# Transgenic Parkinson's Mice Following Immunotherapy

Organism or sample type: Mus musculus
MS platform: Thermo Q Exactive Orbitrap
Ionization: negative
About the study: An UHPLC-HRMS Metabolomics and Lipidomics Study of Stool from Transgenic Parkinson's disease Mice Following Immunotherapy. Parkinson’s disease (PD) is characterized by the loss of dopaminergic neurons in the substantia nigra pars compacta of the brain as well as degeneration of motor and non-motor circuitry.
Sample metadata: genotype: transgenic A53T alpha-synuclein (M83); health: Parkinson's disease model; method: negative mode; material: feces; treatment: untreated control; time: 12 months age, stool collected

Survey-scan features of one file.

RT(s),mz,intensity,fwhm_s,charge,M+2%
433,771.104,3.6e4,44,-,-
433,593.086,3.3e4,7,-,-
433,770.111,2.3e4,11,-,-
433,559.472,2.3e4,12,-,-
433,660.077,2.1e4,7,-,-
433,606.169,2.0e4,7,-,-
433,611.160,1.9e4,9,-,-
433,598.083,1.9e4,6,-,-
433,728.995,1.4e4,4,-,-
433,757.088,5.9e4,16,-,-
433,708.117,4.6e4,13,-,-
433,665.161,2.1e4,6,-,-
433,531.094,1.8e4,6,-,-
433,358.109,1.7e4,19,-,-
433,619.182,1.5e4,6,-,-
433,803.068,3.5e4,16,-,-
433,945.202,2.7e4,4,1,67
433,877.217,2.3e4,4,1,75
433,788.058,1.5e4,3,-,-
433,239.060,1.5e4,3,-,-
433,223.028,1.3e4,3,-,-
434,751.096,3.8e4,16,1,-
434,773.101,1.3e4,8,-,-
434,249.002,4.2e4,21,-,-
434,248.923,3.6e4,2,-,-
434,520.798,2.5e4,7,-,-
435,722.134,3.8e4,11,-,-
435,637.324,1.7e4,10,-,-
435,745.009,1.6e4,16,-,-
435,740.847,1.5e4,13,-,-
435,837.030,1.3e4,4,-,-
435,725.875,1.3e4,11,-,-
435,280.899,1.7e4,29,-,-
435,275.824,1.4e4,10,-,-
436,1330.743,6.5e4,11,-,-
436,1744.684,1.5e4,8,-,-
436,678.831,1.4e4,11,-,-
437,452.850,1.4e4,16,-,-
437,1210.745,1.3e4,8,-,-
437,1331.749,1.9e4,9,-,-
437,1132.798,1.6e4,12,-,-
437,368.909,1.4e4,14,-,-
437,298.957,1.3e4,7,-,-
438,1602.694,1.7e4,9,-,-
438,1252.728,1.6e4,8,-,-
438,248.909,1.6e4,3,-,-
438,249.014,1.5e4,3,-,-
438,1100.781,1.6e4,10,-,-
438,247.880,1.5e4,9,-,-
438,323.901,1.4e4,7,-,-
438,636.889,1.5e4,8,-,-
438,349.886,1.3e4,6,-,-
439,248.997,3.1e4,8,-,-
439,385.005,2.3e4,5,-,-
439,1258.744,2.2e4,12,-,-
439,521.020,2.0e4,4,-,-
439,838.850,1.8e4,29,-,-
439,351.844,1.6e4,12,-,-
439,1352.737,1.4e4,10,-,-
439,406.880,1.4e4,8,-,-
439,656.811,1.3e4,9,-,-
439,1472.734,5.7e4,12,-,-
439,1608.708,2.9e4,11,-,-
439,248.927,1.7e4,2,-,-
439,698.514,1.6e4,4,-,-
439,316.874,1.5e4,12,-,-
439,604.870,1.4e4,37,-,-
439,597.846,1.4e4,10,-,-
439,730.817,1.4e4,3,-,-
439,811.811,1.3e4,9,-,-
440,1122.770,3.3e4,27,-,-
440,228.905,2.6e4,11,-,-
440,248.985,2.0e4,5,-,-
440,384.983,1.7e4,4,-,-
440,792.785,1.5e4,12,-,-
440,538.883,1.4e4,24,-,-
440,659.893,1.4e4,15,-,-
440,363.943,1.4e4,8,-,-
440,214.915,2.2e4,26,-,-
440,588.823,1.7e4,16,-,-
440,384.895,1.6e4,12,-,-
441,1195.772,3.0e4,11,-,-
441,520.846,1.5e4,12,-,-
441,504.885,1.4e4,5,-,-
441,924.824,2.6e4,31,-,-
441,723.802,1.4e4,10,-,-
441,780.504,1.4e4,3,-,-
441,814.806,1.3e4,5,-,-
441,812.807,1.6e4,10,-,-
441,771.868,1.5e4,11,-,-
441,1366.714,1.5e4,9,-,-
442,1201.787,5.4e4,14,1,-
442,221.025,1.2e4,6,-,-
442,567.901,1.5e4,13,-,-
442,810.528,1.5e4,5,-,-
442,1126.781,1.5e4,10,-,-
442,424.987,1.5e4,9,-,-
442,1060.797,1.4e4,10,-,-
442,724.801,1.4e4,7,-,-
443,248.920,3.3e4,2,-,-
443,384.859,2.5e4,2,-,-
443,835.524,2.2e4,4,-,-
443,735.845,2.0e4,4,-,-
443,1013.811,2.0e4,9,-,-
443,663.845,1.4e4,5,-,-
443,273.827,1.4e4,10,-,-
444,1116.752,2.1e4,19,-,-
444,520.877,3.4e4,18,-,-
444,248.908,1.8e4,5,-,-
444,1188.752,1.8e4,10,-,-
444,376.068,1.7e4,12,-,-
444,833.520,1.7e4,4,-,-
444,374.907,1.2e4,13,-,-
445,403.359,2.7e4,4,-,-
445,449.363,2.6e4,4,-,-
445,815.087,1.9e4,22,-,-
445,628.113,1.9e4,11,-,-
445,768.113,1.7e4,29,-,-
445,579.132,1.5e4,7,-,-
446,717.136,6.0e4,14,-,-
446,441.358,5.2e4,5,1,-
446,817.084,2.3e4,45,-,-
446,248.928,2.0e4,5,-,-
446,384.873,1.7e4,5,-,-
446,262.075,1.5e4,8,-,-
446,637.130,6.4e4,8,-,-
446,520.800,2.8e4,11,-,-
446,595.148,2.0e4,12,-,-
446,607.103,1.8e4,7,-,-
446,604.173,1.8e4,5,-,-
446,691.037,1.7e4,5,-,-
446,537.885,1.6e4,11,-,-
446,745.009,1.3e4,17,-,-
446,585.329,1.3e4,4,-,-
446,866.793,1.2e4,4,-,-
446,587.156,4.5e4,8,1,-
446,561.121,4.5e4,8,-,-
446,575.137,4.4e4,8,1,69
446,659.073,4.2e4,8,-,-
446,563.118,3.6e4,8,-,-
446,593.147,3.5e4,8,-,-
446,671.091,3.3e4,8,-,-
446,621.118,3.1e4,8,-,-
446,685.108,3.1e4,8,-,-
446,673.090,3.0e4,9,-,-
446,573.139,2.5e4,7,-,-
446,770.111,1.8e4,32,-,-
446,592.154,1.8e4,7,-,-
446,647.055,1.8e4,10,-,-
446,819.082,1.8e4,35,-,-
446,654.147,1.6e4,6,-,-
446,531.094,1.5e4,4,-,-
446,636.043,1.4e4,7,-,-
446,601.012,1.3e4,3,-,-
447,651.146,5.2e4,8,1,-
447,595.083,4.3e4,8,-,-
447,783.123,3.3e4,26,-,-
447,656.147,3.2e4,8,-,-
447,631.041,2.3e4,10,-,-
447,785.120,2.0e4,32,-,-
447,643.059,1.9e4,7,-,-
447,593.087,1.9e4,8,-,-
447,662.139,1.8e4,8,-,-
447,667.002,1.7e4,13,-,-
447,603.010,1.5e4,5,-,-
447,339.234,1.5e4,7,-,-
447,248.986,1.5e4,3,-,-
447,800.822,1.4e4,10,-,-
447,553.196,1.4e4,5,-,-
447,918.806,1.4e4,17,-,-
447,749.003,1.3e4,3,-,-
447,707.050,1.2e4,4,-,-
447,732.561,6.2e4,5,1,-
447,597.080,4.3e4,8,-,-
447,687.104,3.7e4,8,-,-
447,611.096,3.6e4,8,-,-
447,601.172,3.3e4,8,-,-
447,765.112,2.7e4,14,-,-
447,725.125,2.3e4,25,-,-
447,736.149,2.0e4,27,-,-
447,535.087,1.8e4,8,-,-
447,676.091,1.6e4,9,-,-
447,773.101,1.5e4,13,-,-
447,757.026,1.5e4,8,-,-
447,565.054,1.5e4,3,-,-
447,571.046,1.5e4,5,-,-
447,605.070,1.4e4,4,-,-
447,683.077,1.4e4,5,-,-
447,656.811,1.3e4,2,-,-
448,603.168,6.4e4,8,-,-
448,657.076,3.8e4,8,-,-
448,781.126,2.8e4,29,-,-
448,624.117,2.0e4,8,-,-
448,555.191,2.0e4,12,-,-
448,638.133,1.9e4,8,-,-
448,615.188,1.9e4,9,-,-
448,721.066,1.7e4,7,-,-
448,635.197,1.5e4,7,-,-
448,557.189,1.5e4,6,-,-
448,565.114,1.4e4,6,-,-
